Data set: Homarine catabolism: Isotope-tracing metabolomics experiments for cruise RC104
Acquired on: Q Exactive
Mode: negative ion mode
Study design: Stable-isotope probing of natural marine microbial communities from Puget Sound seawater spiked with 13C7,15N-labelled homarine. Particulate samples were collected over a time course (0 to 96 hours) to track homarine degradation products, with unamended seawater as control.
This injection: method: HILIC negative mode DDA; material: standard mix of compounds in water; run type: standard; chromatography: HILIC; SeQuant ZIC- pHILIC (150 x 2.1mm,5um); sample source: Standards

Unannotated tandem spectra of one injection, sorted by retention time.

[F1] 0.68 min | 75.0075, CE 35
50.7717   3
51.5265   3
51.8773   3
53.7099   3
53.8585   3
59.9661   14
68.9159   4
75.0076   100

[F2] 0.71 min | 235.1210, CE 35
148.0525   1
177.0914   30
190.0991   2
203.0710   1
207.1387   4
216.1024   2
217.0866   5
217.1108   4
218.0945   15
220.0975   5
220.1469   2
235.1212   100

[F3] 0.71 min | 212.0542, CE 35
63.9612   47
64.9691   100
92.0493   28
93.0333   3
134.0270   4
136.0428   22
141.0006   38
146.0966   41
148.1122   63
156.0116   19

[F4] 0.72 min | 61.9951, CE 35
60.9919   1
61.9872   100
61.9952   42

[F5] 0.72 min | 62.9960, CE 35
62.9962   100

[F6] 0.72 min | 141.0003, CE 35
63.9612   30
74.9214   5
74.9926   100
93.0333   8
114.0084   7
133.9829   5
141.0009   26

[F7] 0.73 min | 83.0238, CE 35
56.0004   1
68.0004   1
83.0239   100

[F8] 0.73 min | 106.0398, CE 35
64.0180   11
65.0133   14
79.0290   1
106.0399   100

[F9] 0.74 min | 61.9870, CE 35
60.9919   1
61.9872   100
61.9952   44

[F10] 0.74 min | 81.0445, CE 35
64.0181   5
65.0133   18
81.0446   100

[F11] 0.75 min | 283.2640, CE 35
283.2642   100

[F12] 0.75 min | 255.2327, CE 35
255.2330   100

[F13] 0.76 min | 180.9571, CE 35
61.9871   4
74.9926   100
78.9577   5
81.9135   2
83.9599   2
84.9256   2
90.0543   2
95.9748   6
137.1115   2
140.9646   38
142.8654   2
158.9753   14
160.1674   4
180.9572   4

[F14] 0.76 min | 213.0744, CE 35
63.9612   10
64.9691   20
65.9684   1
66.9649   1
92.0494   3
93.0527   4
136.0428   3
137.0465   2
141.0006   4
142.0042   5
146.0965   1
147.0999   7
148.1124   1
149.1156   12
156.0117   1
157.0153   3
213.0780   100

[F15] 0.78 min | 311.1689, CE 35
56.9946   5
61.9871   1
70.9214   1
81.8682   1
83.0353   1
110.8911   1
127.0986   1
166.0535   7
183.0115   17
184.0193   3
188.9388   19
204.9127   9
206.9495   9
216.0093   1
218.2202   3
218.2338   3
250.9392   2
266.9143   1
311.1687   100

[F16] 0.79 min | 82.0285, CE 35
64.0181   8
65.9974   10
66.0085   9
66.0167   3
82.0287   100

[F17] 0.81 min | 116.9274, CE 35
66.0168   1
73.0283   5
90.0085   4
99.9246   21
116.9274   100

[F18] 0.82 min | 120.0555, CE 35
61.9871   4
65.0133   2
65.9972   1
74.0540   1
79.0289   3
82.0067   1
105.0323   1
109.0707   1
120.0556   100

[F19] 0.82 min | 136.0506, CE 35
63.9612   20
65.0133   29
65.9973   22
66.0087   24
67.0290   35
77.0133   17
94.0399   29
95.0241   23
96.0317   28
106.0399   44
109.0395   22
118.0400   57
136.0507   100

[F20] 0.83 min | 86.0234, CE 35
60.6485   7
65.8302   9
65.8577   8
68.5256   8
71.2581   7
71.5341   8
75.4093   7
75.6694   8
81.5699   7
86.0236   100

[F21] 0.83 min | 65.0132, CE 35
64.0055   2
64.9691   1
65.0133   100

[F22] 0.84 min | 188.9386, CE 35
56.9946   100
59.9841   17
65.0134   3
74.9217   2
81.0445   2
82.0398   4
100.9844   2
102.0549   2
106.0400   6
107.0241   2
120.0556   3
130.0400   2
132.1449   2
147.0555   2
147.0667   12
148.0508   3
148.9609   3
154.0951   2
162.0666   4
162.9593   5
182.9420   2
188.9388   96

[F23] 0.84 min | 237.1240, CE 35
95.1236   1
127.9584   1
147.0847   1
150.1278   1
169.0157   1
193.1340   6
210.0775   1
235.1426   1
237.1243   100

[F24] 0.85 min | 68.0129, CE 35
50.0024   41
65.9493   1
65.9974   3
68.0130   100

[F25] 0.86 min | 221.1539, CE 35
52.0724   1
56.9946   2
59.9840   1
72.9685   1
75.0580   1
114.9369   1
121.0287   1
127.0755   1
154.9469   1
164.0832   1
207.1389   1
221.1544   100

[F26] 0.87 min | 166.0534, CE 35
79.9561   48
80.9640   4
166.0535   100

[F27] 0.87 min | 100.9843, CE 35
51.9032   31
54.0341   30
56.9947   100
57.0334   35
58.0287   37
60.9919   60
61.9871   36
74.9926   86
84.9499   39

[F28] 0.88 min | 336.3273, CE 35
50.9848   2
58.0285   5
86.0629   2
191.0810   1
274.8810   2
321.8592   1
323.8247   2
336.3274   100

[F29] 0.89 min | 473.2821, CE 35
68.9537   1
70.0823   1
146.9583   1
170.8496   1
205.1593   7
227.0351   1
267.1170   1
291.3311   1
398.7209   1
416.8411   1
456.0021   1
456.3786   1
457.2508   4
464.3875   1
473.2827   100

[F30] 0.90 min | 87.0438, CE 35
51.1360   4
55.6766   4
58.7118   4
60.2938   4
67.2849   4
68.7145   4
78.2059   4
81.8658   4
87.0439   100

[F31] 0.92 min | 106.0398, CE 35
64.0181   11
65.0133   15
79.0290   1
106.0399   100

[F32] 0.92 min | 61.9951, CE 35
60.9919   1
61.9872   100
61.9952   47

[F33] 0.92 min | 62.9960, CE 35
62.9961   100

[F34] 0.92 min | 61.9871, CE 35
60.9919   1
61.9872   100
61.9952   45

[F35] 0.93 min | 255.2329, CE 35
255.2329   100

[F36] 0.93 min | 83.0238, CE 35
82.9530   4
82.9597   2
83.0239   100

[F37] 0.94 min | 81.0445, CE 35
64.0181   5
65.0133   20
81.0446   100

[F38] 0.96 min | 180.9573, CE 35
61.9871   5
74.9926   100
75.9935   3
78.9580   4
80.9157   3
95.9750   6
140.9646   43
144.1689   2
152.1860   2
158.9753   17
180.9574   4

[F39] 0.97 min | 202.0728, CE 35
59.9572   26
61.9871   100
82.0399   39
82.1008   34
116.9272   43
133.0508   35
158.0048   34
175.0619   38
202.0726   48

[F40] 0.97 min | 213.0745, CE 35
63.9613   11
64.9691   21
65.9685   2
66.9648   1
92.0494   3
93.0527   3
134.0272   1
136.0428   3
137.0463   2
141.0007   4
142.0042   5
146.0967   1
147.1000   7
148.1123   2
149.1156   12
156.0116   2
157.0153   2
213.0781   100

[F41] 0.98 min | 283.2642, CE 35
283.2642   100

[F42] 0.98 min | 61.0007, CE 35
60.9919   100

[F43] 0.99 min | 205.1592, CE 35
56.9946   8
59.9841   2
72.9685   1
123.9011   1
125.8988   1
166.0536   5
189.1279   1
205.1594   100

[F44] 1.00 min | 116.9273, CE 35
60.9919   1
73.0283   5
90.0085   4
99.0075   1
99.9246   20
116.9274   100

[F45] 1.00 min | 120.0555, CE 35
60.0753   1
61.9872   3
65.0134   3
65.9929   1
65.9974   3
67.8832   1
79.0289   4
79.9561   1
93.0447   1
94.9919   1
102.9576   1
105.0320   2
120.0557   100

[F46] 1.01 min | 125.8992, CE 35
79.0613   2
114.0996   2
125.8989   100

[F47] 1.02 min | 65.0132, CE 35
64.0055   2
64.9691   1
65.0133   100

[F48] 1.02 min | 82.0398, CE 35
64.0181   8
65.9973   11
66.0085   9
66.0165   2
82.0398   100

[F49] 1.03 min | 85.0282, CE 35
69.0672   6
79.0684   6
85.0283   100

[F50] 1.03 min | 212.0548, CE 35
63.9612   47
64.9691   100
92.0494   29
93.0334   4
134.0270   3
136.0428   20
141.0006   41
146.0966   38
148.1123   63
156.0116   19

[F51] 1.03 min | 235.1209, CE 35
148.0521   1
149.0962   1
177.0914   34
190.0995   2
201.0914   1
203.0711   1
207.1390   4
216.1020   2
217.0865   5
217.1104   4
218.0944   14
220.0974   5
220.1465   2
235.1212   100

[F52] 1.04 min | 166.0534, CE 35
79.9562   46
80.9640   4
166.0536   100

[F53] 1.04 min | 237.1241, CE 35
61.0729   1
68.0585   1
71.9155   1
105.0079   1
150.1280   1
193.1340   5
205.8142   1
210.0781   1
215.1577   1
218.0291   3
237.1243   100

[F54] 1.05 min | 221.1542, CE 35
56.0702   1
56.9946   2
65.9306   1
71.0490   1
72.9684   1
76.9778   1
102.9571   1
114.9369   1
127.0754   1
164.0835   1
171.1858   1
188.0971   1
207.1388   1
221.1543   100

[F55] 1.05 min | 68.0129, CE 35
50.0024   34
54.8903   1
65.9973   3
68.0130   100

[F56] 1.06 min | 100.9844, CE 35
56.9946   91
57.0332   31
58.0287   71
60.9920   77
74.9927   100
79.0620   30
79.1106   29
80.0399   43
84.9501   55
86.0477   33
98.1256   33

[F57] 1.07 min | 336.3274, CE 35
58.0286   6
66.0492   2
67.0505   1
128.1698   2
216.2698   1
227.0078   2
254.9068   2
271.6961   1
284.1232   2
296.9305   2
336.3273   100

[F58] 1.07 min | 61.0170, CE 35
60.9919   100

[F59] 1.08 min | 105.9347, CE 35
64.0181   71
65.0133   83
79.0289   4
105.9348   100

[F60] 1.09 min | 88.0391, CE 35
59.9614   20
74.9070   20
75.0300   20
88.0392   100
